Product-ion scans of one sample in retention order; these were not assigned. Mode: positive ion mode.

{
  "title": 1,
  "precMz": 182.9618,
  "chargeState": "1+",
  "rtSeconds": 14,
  "ms2": [[162.9938,10000],[134.9988,8931],[153.0094,6714],[172.9779,1454],[116.9882,945],[144.9831,624]]
}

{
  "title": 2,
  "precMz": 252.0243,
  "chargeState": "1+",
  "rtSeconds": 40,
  "ms2": [[252.0246,10000],[86.0967,1129],[84.0807,974],[226.0460,971],[129.1017,615],[211.0141,605],[249.9672,561],[72.0811,559],[188.0253,523]]
}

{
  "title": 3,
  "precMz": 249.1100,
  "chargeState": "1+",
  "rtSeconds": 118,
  "ms2": [[249.1089,10000],[86.0965,1089],[192.9108,1031],[120.0810,994],[84.9600,715],[87.9320,693],[197.1187,676],[168.1211,641],[90.0420,622],[134.9023,619]]
}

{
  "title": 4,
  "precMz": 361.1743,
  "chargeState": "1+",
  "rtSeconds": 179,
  "ms2": [[361.1739,10000],[86.0965,1608],[204.0634,1602],[84.0810,1217],[70.0654,1033],[148.0733,735],[180.1012,670],[187.1444,630],[86.1044,605],[92.9328,513]]
}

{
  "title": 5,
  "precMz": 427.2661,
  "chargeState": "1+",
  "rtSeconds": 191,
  "ms2": [[427.2680,10000],[86.0963,1603],[120.0805,1362],[367.2441,1156],[309.2037,992],[242.1295,868],[417.0220,803],[72.0810,716],[138.8805,697]]
}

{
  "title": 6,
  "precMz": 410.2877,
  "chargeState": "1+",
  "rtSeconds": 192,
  "ms2": [[410.2876,10000],[351.2519,1039],[120.0812,722],[324.7146,469],[155.1425,428],[83.0861,412],[70.0653,333]]
}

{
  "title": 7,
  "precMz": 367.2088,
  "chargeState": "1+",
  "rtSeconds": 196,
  "ms2": [[367.2100,10000],[224.0659,4050],[251.0590,795],[126.0916,752],[72.9547,464]]
}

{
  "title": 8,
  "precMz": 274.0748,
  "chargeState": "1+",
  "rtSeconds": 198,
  "ms2": [[251.0591,10000],[269.0699,4001],[233.0480,1010],[175.0277,594],[195.0325,457]]
}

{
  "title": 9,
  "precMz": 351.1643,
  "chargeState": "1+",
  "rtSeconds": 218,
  "ms2": [[226.0814,10000],[351.1662,7207],[309.1559,1702]]
}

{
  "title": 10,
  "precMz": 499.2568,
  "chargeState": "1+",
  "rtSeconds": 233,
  "ms2": [[305.1272,10000],[287.1165,9961],[499.2562,3633],[269.1057,3232],[310.1311,453],[180.1023,429],[251.0944,406]]
}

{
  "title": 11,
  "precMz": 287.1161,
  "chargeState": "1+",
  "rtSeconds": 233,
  "ms2": [[287.1165,10000],[269.1059,5947],[251.0953,1252],[189.0056,318]]
}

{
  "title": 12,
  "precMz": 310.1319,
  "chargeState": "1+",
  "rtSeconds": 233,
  "ms2": [[287.1165,10000],[305.1271,9502],[269.1061,4692],[251.0958,952]]
}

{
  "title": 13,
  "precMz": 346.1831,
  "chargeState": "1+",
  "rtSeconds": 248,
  "ms2": [[346.1830,10000],[300.1794,1268],[67.0546,1197],[242.1905,759],[274.1619,552],[83.0861,529],[55.0548,471],[50.9576,465],[70.0625,458],[191.0759,450]]
}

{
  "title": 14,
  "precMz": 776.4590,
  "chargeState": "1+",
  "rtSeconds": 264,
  "ms2": [[180.1019,10000],[484.2803,2140],[359.1950,1682],[439.2068,709],[76.8996,705],[427.2380,654],[299.3234,573]]
}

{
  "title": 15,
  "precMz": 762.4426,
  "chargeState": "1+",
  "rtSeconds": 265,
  "ms2": [[180.1019,10000],[470.2674,2581],[345.1802,2007],[166.0864,1326],[488.7095,911],[721.9335,803],[305.1877,741],[195.8931,737],[178.0861,690],[244.1921,662]]
}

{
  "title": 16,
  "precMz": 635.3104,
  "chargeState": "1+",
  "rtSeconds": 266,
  "ms2": [[349.1435,10000],[180.1019,5786],[367.1541,3757],[224.0595,1835],[510.2263,1718],[331.1334,1192],[456.2176,1140],[242.0685,955],[385.1434,703],[254.0707,518]]
}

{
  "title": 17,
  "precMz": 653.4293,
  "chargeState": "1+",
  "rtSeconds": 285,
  "ms2": [[369.1952,10000],[265.1475,8281],[323.1911,3127],[283.1583,1852],[267.1635,1554],[341.1994,1266],[98.9755,931],[116.9864,502],[265.1756,489],[305.1773,456]]
}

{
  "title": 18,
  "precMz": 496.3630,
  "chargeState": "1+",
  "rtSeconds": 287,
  "ms2": [[336.2897,10000],[140.0682,1426],[496.3587,1194],[268.2494,759],[84.0811,661]]
}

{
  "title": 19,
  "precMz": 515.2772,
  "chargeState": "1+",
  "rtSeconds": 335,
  "ms2": [[415.2136,10000],[203.0210,6011],[185.0110,1824],[433.2251,1570],[469.2472,1394],[189.0056,1349],[492.2609,906],[449.2180,803],[413.1990,787],[277.1989,766]]
}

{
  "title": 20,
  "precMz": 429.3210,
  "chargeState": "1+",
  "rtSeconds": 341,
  "ms2": [[429.3203,10000],[115.0367,4609],[149.0959,2690],[291.0064,558],[198.1510,507],[114.8531,480],[159.8113,468],[116.1240,454],[220.7652,452],[54.0649,368]]
}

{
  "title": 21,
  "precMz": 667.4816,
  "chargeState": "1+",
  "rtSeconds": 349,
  "ms2": [[339.2210,10000],[357.2314,6440],[321.2100,3813],[345.2384,1317],[667.4867,1187],[375.2424,662]]
}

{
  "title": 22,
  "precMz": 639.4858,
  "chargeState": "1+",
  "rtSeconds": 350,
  "ms2": [[339.2213,10000],[357.2310,7285],[321.2102,4348],[639.4856,820],[375.2430,671],[339.2630,479]]
}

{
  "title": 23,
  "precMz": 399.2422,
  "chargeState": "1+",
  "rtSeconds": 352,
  "ms2": [[295.1948,10000],[399.2425,4509],[353.2364,1957],[116.9858,1030],[56.9653,1002],[297.2094,854],[371.2491,737],[98.9750,665],[115.0065,527],[162.9565,510]]
}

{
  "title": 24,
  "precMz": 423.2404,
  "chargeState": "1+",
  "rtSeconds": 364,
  "ms2": [[377.2365,10000],[98.9753,5776],[116.9859,4077],[335.2259,1986],[134.9965,1813],[84.9597,815],[363.2202,672],[162.9914,619],[359.2253,486],[144.9805,457]]
}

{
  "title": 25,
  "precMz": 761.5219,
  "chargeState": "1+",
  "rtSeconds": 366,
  "ms2": [[377.2363,10000],[98.9756,2656],[116.9859,1515],[335.2262,1166],[423.2432,922],[359.2271,823],[134.9967,737],[583.5583,564],[561.0955,540],[103.0655,526]]
}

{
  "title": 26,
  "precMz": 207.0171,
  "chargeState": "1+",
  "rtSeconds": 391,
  "ms2": [[115.9641,10000],[133.9746,4556],[184.0015,2147],[165.9909,984],[156.9907,568],[116.9720,468]]
}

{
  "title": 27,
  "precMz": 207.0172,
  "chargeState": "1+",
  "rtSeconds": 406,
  "ms2": [[115.9641,10000],[133.9746,4346],[184.0015,1907],[165.9910,832],[156.9907,532],[116.9717,454]]
}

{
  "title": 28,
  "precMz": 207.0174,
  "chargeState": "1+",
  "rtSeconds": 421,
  "ms2": [[115.9641,10000],[133.9747,4404],[184.0016,1852],[165.9910,939],[156.9909,563],[116.9719,424]]
}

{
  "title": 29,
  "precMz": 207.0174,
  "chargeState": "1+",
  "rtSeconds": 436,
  "ms2": [[115.9641,10000],[133.9747,4324],[184.0017,1759],[165.9913,872],[156.9908,619]]
}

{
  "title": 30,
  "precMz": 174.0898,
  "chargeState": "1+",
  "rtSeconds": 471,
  "ms2": [[174.0902,10000],[133.0634,6367],[92.0370,4661],[156.1232,645],[65.0265,642]]
}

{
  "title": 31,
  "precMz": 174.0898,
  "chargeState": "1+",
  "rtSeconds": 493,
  "ms2": [[174.0900,10000],[133.0633,3557],[92.0370,1153],[109.0931,523],[126.9795,494]]
}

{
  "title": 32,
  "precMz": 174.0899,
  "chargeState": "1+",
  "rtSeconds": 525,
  "ms2": [[174.0903,10000],[133.0636,2386],[92.0371,1487],[50.9399,630]]
}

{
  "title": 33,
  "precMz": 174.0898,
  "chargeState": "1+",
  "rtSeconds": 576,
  "ms2": [[174.0903,10000],[133.0631,3286],[92.0371,1271],[111.0554,740],[132.0561,676],[96.1306,582],[74.0401,575]]
}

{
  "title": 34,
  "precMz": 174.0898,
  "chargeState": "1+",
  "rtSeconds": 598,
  "ms2": [[174.0900,10000],[133.0633,3435],[92.0368,2371],[147.0790,464],[65.0263,367]]
}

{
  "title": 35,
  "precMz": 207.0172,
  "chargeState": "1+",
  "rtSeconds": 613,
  "ms2": [[115.9641,10000],[133.9746,4348],[184.0016,1877],[165.9910,933],[156.9907,540],[116.9718,462]]
}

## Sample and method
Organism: Homo sapiens
Instrument: Q Exactive
Study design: Pilot metabolomics of people with rheumatoid arthritis on a diet intervention. Feces, blood plasma and blood serum were sampled before (day -14), at start (day 0) and after (day +14) the diet.
Run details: clinical group: rheumatoid arthritis; material: feces; time: 14 days after diet start; treatment: Rox diet
Data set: Pilot Data - Human Rheumatoid arthritis
